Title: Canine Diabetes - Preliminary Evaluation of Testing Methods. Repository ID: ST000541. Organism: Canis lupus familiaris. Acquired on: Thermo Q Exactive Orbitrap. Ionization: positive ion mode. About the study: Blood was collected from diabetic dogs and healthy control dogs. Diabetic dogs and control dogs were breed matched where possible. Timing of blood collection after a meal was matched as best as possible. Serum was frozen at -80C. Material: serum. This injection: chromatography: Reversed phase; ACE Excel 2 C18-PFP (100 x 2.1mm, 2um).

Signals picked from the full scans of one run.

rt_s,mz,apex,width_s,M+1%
39,226.9508,1.4e8,2,3
39,90.9765,7.9e7,3,1
39,158.9637,6.7e7,3,-
39,294.9380,2.1e7,2,5
39,242.9247,9.8e6,2,4
39,498.9000,8.8e6,2,9
39,82.0263,8.2e6,5,-
39,106.9504,2.5e6,4,-
39,174.9376,2.3e6,2,-
39,310.9119,2.1e6,2,5
40,420.8836,5.5e6,1,5
40,488.8712,3.2e6,1,-
40,556.8583,2.4e6,1,-
40,624.8458,1.8e6,1,-
40,692.8333,1.8e6,1,-
40,352.8963,8.0e6,1,5
40,284.9092,6.6e6,2,3
40,216.9222,5.8e7,2,2
40,191.0762,5.0e6,1,6
40,410.8549,3.8e6,2,4
40,478.8424,1.9e6,1,-
40,342.8676,5.3e6,2,4
40,468.8137,1.8e6,2,-
40,470.8108,1.7e6,2,-
40,169.0944,1.5e6,2,6
41,274.8804,7.6e6,2,3
41,400.8262,3.4e6,2,4
41,460.7818,2.0e6,2,-
41,394.7915,1.6e6,2,-
41,458.7848,1.5e6,2,5
41,80.9478,3.9e7,2,-
41,206.8934,2.2e7,2,1
41,82.9448,1.4e7,2,-
41,138.9062,1.0e7,2,-
41,264.8517,7.7e6,2,1
41,140.9032,7.0e6,2,-
41,332.8388,4.0e6,2,3
41,392.7943,3.4e6,2,-
41,324.8072,3.2e6,2,-
41,390.7973,2.6e6,2,-
41,322.8101,2.5e6,2,-
41,268.8457,2.3e6,2,-
41,210.8874,2.1e6,2,-
41,382.7656,1.9e6,2,-
41,450.7532,1.7e6,2,-
41,326.8042,1.5e6,2,-
41,148.9350,9.2e6,2,1
41,222.8671,4.2e6,2,-
41,216.0142,1.5e6,1,-
41,96.9217,7.2e6,2,-
41,232.8959,6.9e6,2,3
41,200.0402,5.4e6,1,6
41,224.8644,3.2e6,2,-
41,98.9187,2.4e6,2,-
41,112.8956,2.0e6,2,-
42,219.0821,1.7e7,1,6
42,235.0561,3.9e6,1,-
42,287.0694,1.5e6,1,-
42,197.1006,3.2e7,1,6
42,213.0743,5.0e6,1,7
42,225.0337,4.1e6,1,-
42,271.0392,2.0e6,1,-
42,219.0259,7.6e7,1,7
42,156.0765,6.7e7,1,6
42,256.8199,9.6e6,1,-
42,254.8228,7.1e6,1,-
42,196.8647,7.0e6,2,-
42,198.8619,6.6e6,2,-
42,258.8169,4.8e6,1,-
42,187.1184,4.2e6,1,-
42,161.1280,3.6e6,1,-
42,110.0711,3.6e6,1,-
42,194.0324,3.5e6,1,-
42,372.7368,2.6e6,1,-
42,147.1124,2.5e6,1,-
42,314.7785,2.3e6,1,-
42,374.7336,2.2e6,1,-
42,200.8588,2.2e6,2,-
42,272.7941,1.9e6,1,-
42,126.1024,1.9e6,1,-
42,432.6929,1.6e6,1,-
42,175.1186,1.0e8,1,6
42,178.0582,1.8e7,1,7
42,261.0104,1.2e7,1,8
42,318.9687,8.0e6,1,7
42,155.0424,3.4e6,1,-
42,378.9242,3.4e6,1,-
42,142.0473,3.1e6,1,-
42,376.9271,3.1e6,1,-
42,208.0477,2.4e6,1,-
42,164.0292,2.1e6,1,-
42,494.8413,1.8e6,1,-
42,191.0399,5.7e6,1,-
43,203.0520,9.5e8,2,7
43,106.0497,2.5e6,2,-
43,83.0603,1.9e6,4,-
43,192.0739,4.6e7,1,8
43,189.1593,1.4e7,2,9
43,148.0035,8.5e6,1,-
43,185.0318,8.0e6,2,6
43,133.0606,2.8e6,1,-
43,205.0673,1.5e6,2,-
43,383.1147,4.6e7,2,14
43,126.0217,1.4e7,1,-
43,249.0950,1.5e7,1,11
43,114.0604,1.2e7,1,-
43,171.0888,1.7e6,2,-
43,170.0919,1.7e8,2,8
43,169.0580,1.7e8,2,6
43,198.0967,1.7e7,5,7
43,90.0549,1.5e7,2,4
43,151.0474,9.1e6,2,6
43,152.0315,8.2e6,2,6
43,124.0868,3.5e6,2,9
43,290.0746,2.4e6,3,-
43,342.1382,2.3e6,2,12
44,120.0654,9.4e7,2,4
44,227.1131,5.4e7,1,9
44,145.0493,2.6e7,2,7
44,325.1118,2.4e7,2,15
44,127.0388,2.0e7,2,7
44,85.0283,1.6e7,2,5
44,97.0283,1.2e7,2,6
44,144.0653,7.4e6,2,8
44,102.0548,6.3e6,2,5
44,180.0861,4.9e6,3,7
44,270.1173,3.4e6,2,-
44,109.0283,3.2e6,2,-
44,99.0439,1.6e6,3,7
44,147.0761,2.9e8,2,6
44,130.0497,6.4e7,2,5
44,163.0597,1.1e7,2,8
44,74.0600,2.5e6,2,-
44,148.0730,2.2e6,2,-
44,84.0441,2.1e6,2,-
44,152.0373,1.5e6,2,-
44,391.1006,8.2e6,2,-
44,174.0190,3.1e6,2,-
44,204.0857,1.9e6,2,-
44,117.0544,4.6e6,2,6
44,390.1043,2.0e6,2,-
44,132.0653,5.1e6,2,5
45,223.0918,9.8e6,2,7
45,241.1023,9.5e6,2,7
45,258.1092,3.5e7,2,9
45,280.0911,3.3e7,2,9
45,241.1286,2.2e7,2,11
45,245.0735,3.7e6,2,7
45,198.1231,1.5e7,2,10
45,148.0424,3.4e6,2,5
45,122.0689,1.6e6,2,-
45,121.0718,9.8e7,2,2
46,166.0529,6.8e7,3,5
46,188.0347,5.1e7,1,6
46,148.0601,1.2e7,2,6
46,120.0765,7.6e6,3,-
46,204.0085,2.8e6,1,5
46,198.0846,2.6e7,1,6
46,189.1341,5.7e6,1,9
46,164.0914,2.0e6,3,7
46,214.0582,1.8e6,1,7
46,118.0615,1.5e6,2,-
46,140.0679,3.2e7,1,5
46,156.0417,2.1e6,1,-
46,306.2126,2.1e6,1,13
47,257.1463,2.0e7,1,11
47,176.1025,4.7e7,2,7
47,159.0760,9.0e6,3,7
47,93.0546,4.8e6,2,3
47,75.0440,1.8e6,2,-
47,115.0363,2.3e6,2,-
48,100.0504,3.4e6,2,6
48,118.0860,9.2e8,2,6
48,235.1645,5.0e7,3,11
48,159.0509,4.4e7,2,4
48,181.0326,1.1e7,2,4
48,116.0457,7.8e6,2,4
48,119.0832,2.8e6,2,-
48,134.0808,2.6e6,4,-
48,140.0678,8.3e6,2,5
49,221.1852,5.5e7,3,11
49,104.0706,1.3e8,2,5
49,104.1067,1.0e8,2,6
49,128.5211,2.3e6,2,-
50,182.0476,3.7e6,2,6
51,116.0704,6.3e8,2,6
51,70.0651,9.0e6,2,4
51,130.0608,5.5e6,2,5
51,117.0677,2.1e6,2,-
51,138.0522,7.1e6,2,7
51,137.0804,1.8e6,2,-
51,171.0508,5.6e6,2,5
51,257.0734,1.5e6,1,11
52,129.0656,1.6e7,2,6
52,217.1540,6.8e6,2,10
52,249.1549,2.1e6,1,10
52,193.1541,2.7e6,1,10
53,137.0706,1.2e7,2,8
53,148.0964,5.4e6,2,6
53,132.0765,2.8e8,2,4
53,151.1437,3.9e7,2,6
53,76.0756,2.2e7,2,3
53,135.0951,9.4e6,2,4
53,119.0159,4.0e6,2,3
53,133.0735,2.8e6,2,-
53,154.0582,1.7e6,2,-
54,162.0757,3.7e6,2,7
54,152.0371,2.0e6,2,5
54,136.0423,1.8e6,2,-
54,207.1696,1.9e6,2,9
54,189.1340,4.6e6,1,-
55,227.1243,1.3e7,2,8
55,114.0661,2.8e8,2,5
55,115.0631,3.4e6,2,5
55,136.0478,2.9e6,2,4
55,190.1180,8.2e6,3,7
55,189.0613,2.9e6,2,6
55,171.0507,2.1e6,2,6
55,142.0244,1.5e6,2,-
55,138.0547,1.5e6,2,6
56,162.1121,3.2e8,2,8
56,184.0938,1.5e6,3,-
56,323.2166,2.8e6,2,16
56,146.0809,1.8e6,2,8
56,83.0603,1.6e6,11,-
56,141.9584,5.3e6,68,-
57,157.0607,2.2e6,2,6
57,196.0633,1.7e6,2,6
57,175.1073,2.3e7,2,8
57,99.5311,4.2e6,14,-
58,143.0813,2.3e6,2,6
59,148.0965,9.3e6,2,6
59,203.1498,1.6e7,2,8
59,88.0231,2.0e6,14,-
59,103.0389,1.9e6,3,5
60,142.0473,2.1e6,2,4
60,120.0654,2.7e7,2,4
60,144.1016,1.5e7,2,7
62,132.1017,3.2e6,2,6
62,143.0813,1.9e6,3,6
64,148.0601,1.5e6,2,5
64,141.0656,1.8e7,2,6
64,226.1181,1.9e6,2,10
64,198.0870,4.2e6,2,8
65,181.0523,1.5e6,2,5
65,203.0343,2.1e6,2,-
66,118.0861,1.3e9,2,6
66,72.0808,9.0e7,2,5
66,140.0678,1.1e7,3,7
66,119.0832,4.2e6,2,-
66,203.0518,1.9e6,3,-
67,217.1177,7.0e6,2,9
68,109.5205,1.6e6,2,-
68,160.0966,7.7e6,2,7
68,132.0653,2.8e6,2,6
68,171.0761,1.7e7,2,8
70,173.0417,1.8e6,2,5
71,148.0965,4.1e7,2,7
71,119.0176,4.9e6,3,2
71,174.9911,4.2e6,4,5
71,130.5256,3.0e6,3,-
71,118.0499,1.5e6,2,5
71,130.0862,9.2e6,2,6
71,128.0230,2.1e6,3,-
71,193.0016,1.7e6,4,4
72,106.0231,2.3e6,4,-
72,115.0284,8.6e6,4,1
72,103.5204,4.4e6,4,2
72,135.0026,1.5e6,4,-
72,133.0606,1.4e7,2,4
72,115.0501,4.7e6,2,6
72,155.0424,3.9e6,2,3
72,205.0283,1.7e6,3,10
72,280.1383,6.8e6,2,13
72,212.1024,1.5e6,2,10
73,146.1173,2.9e7,2,8
73,141.0657,2.5e6,2,6
74,180.0685,5.4e6,2,6
74,189.1228,4.1e6,3,8
76,189.0866,1.2e7,3,8
76,211.0684,2.7e6,3,8
77,182.9848,2.7e6,50,-
78,180.0685,5.6e6,3,6
79,90.5258,8.9e6,46,-
81,113.0345,3.2e6,3,4
83,104.0527,2.3e6,3,4
83,148.0426,1.6e6,5,7
83,150.0581,6.6e7,3,5
83,133.0316,6.3e6,3,5
83,159.9689,3.3e6,51,4
83,166.0529,2.0e6,7,-
83,267.0580,1.7e6,3,11
84,245.0761,4.7e6,3,10
84,171.5337,1.8e6,3,2
85,186.1120,8.6e6,4,10
86,134.0810,9.3e6,3,6
91,130.0974,2.7e6,3,6
91,99.5311,5.0e6,45,-
91,547.1986,1.6e6,2,27
92,274.1026,3.8e7,3,11
92,142.0608,9.7e6,3,5
93,141.0657,8.6e6,3,6
93,123.0551,4.9e6,3,6
93,125.9861,3.6e6,69,-
93,88.0232,2.4e6,45,-
93,244.0921,7.2e6,3,10
93,112.0504,4.3e6,3,4
93,143.9966,2.2e6,51,-
94,146.0921,7.6e6,3,5
94,174.1121,1.5e6,4,8
96,143.1176,1.6e6,6,7
102,150.0581,2.1e6,4,5
102,162.0757,1.6e6,3,7
105,148.0965,2.0e6,3,6
106,169.0352,6.9e6,3,6
106,134.5336,1.8e6,3,-
106,152.0315,1.7e6,3,6
106,130.0497,2.7e7,3,5
107,132.0653,6.5e6,3,6
107,204.0973,3.0e6,3,7
109,200.0912,1.5e6,4,10
111,114.0549,1.7e6,4,7
113,102.9702,1.5e6,42,-
115,139.0499,2.1e6,3,7
117,155.0811,5.7e6,3,8
117,295.0653,3.7e6,3,12
117,137.0456,5.9e7,3,6
117,182.1032,2.4e6,5,-
118,159.0273,5.9e6,5,6
118,186.9908,1.5e6,5,7
119,197.9843,4.6e6,4,7
119,173.0279,2.5e6,3,14
119,122.0122,1.8e6,3,2
119,147.0025,1.8e6,4,4
119,131.0176,1.2e7,3,1
119,103.0389,1.2e7,4,5
119,125.0208,7.2e6,4,4
119,121.0283,3.0e6,5,-
119,115.0065,1.8e6,5,-
119,243.0169,1.6e6,3,-
119,100.5151,2.0e6,6,-
120,109.5204,5.5e6,6,-
121,131.0813,8.3e6,4,5
122,153.0631,1.5e6,5,-
124,144.5411,2.6e6,5,-
124,167.0461,2.2e6,3,18
125,176.0514,2.1e7,3,14
125,124.0279,6.0e6,4,-
125,263.0204,3.0e6,4,10
125,133.5348,2.1e6,4,-
125,87.0440,5.7e7,4,5
125,133.0331,2.2e7,4,2
125,105.0545,1.5e7,4,5
125,127.0364,9.1e6,4,-
125,142.0608,9.1e6,3,6
125,247.0481,2.9e6,4,-
125,258.1076,8.7e6,3,11
125,149.0182,2.9e6,4,4
125,293.0534,2.5e6,4,-
125,351.0951,2.3e6,4,16
126,204.9789,3.3e6,6,-
126,110.5282,1.7e6,6,-
126,189.0065,2.5e6,7,-
127,122.0361,1.6e6,6,-
127,113.0308,2.3e6,7,-
128,112.0504,8.4e6,3,4
128,228.0971,3.0e6,3,10
128,79.0178,3.1e6,3,-
128,160.0964,5.7e6,2,8
128,116.0705,2.8e6,4,-
129,250.0791,1.9e6,3,10
129,154.0834,7.7e6,3,-
130,132.1016,7.6e8,4,7
130,133.0990,2.6e6,4,-
130,86.0963,5.4e7,4,6
130,134.1052,2.7e6,4,8
131,220.0995,1.6e7,5,10
131,130.0500,9.4e6,6,-
135,101.0233,2.9e6,3,4
136,128.0453,3.1e6,3,3
136,113.0308,1.9e6,9,-
137,189.0065,4.6e6,5,6
137,124.0278,1.6e6,4,-
138,133.0332,1.3e7,4,2
138,176.0514,8.5e6,3,13
138,142.0385,3.4e6,3,2
138,144.5411,7.6e6,4,2
138,204.9789,1.9e6,5,7
138,207.0170,2.2e6,4,6
138,110.5282,3.7e6,6,-
139,122.0361,5.8e6,6,1
140,169.0579,1.6e6,3,5
140,147.0761,4.4e6,4,6
140,129.0656,2.4e6,4,5
144,153.0403,9.5e6,3,6
144,79.0178,2.9e6,9,-
145,142.1643,1.8e7,2,7
145,141.1579,2.2e6,2,-
146,86.0963,6.7e7,5,-
146,132.1016,1.1e9,5,7
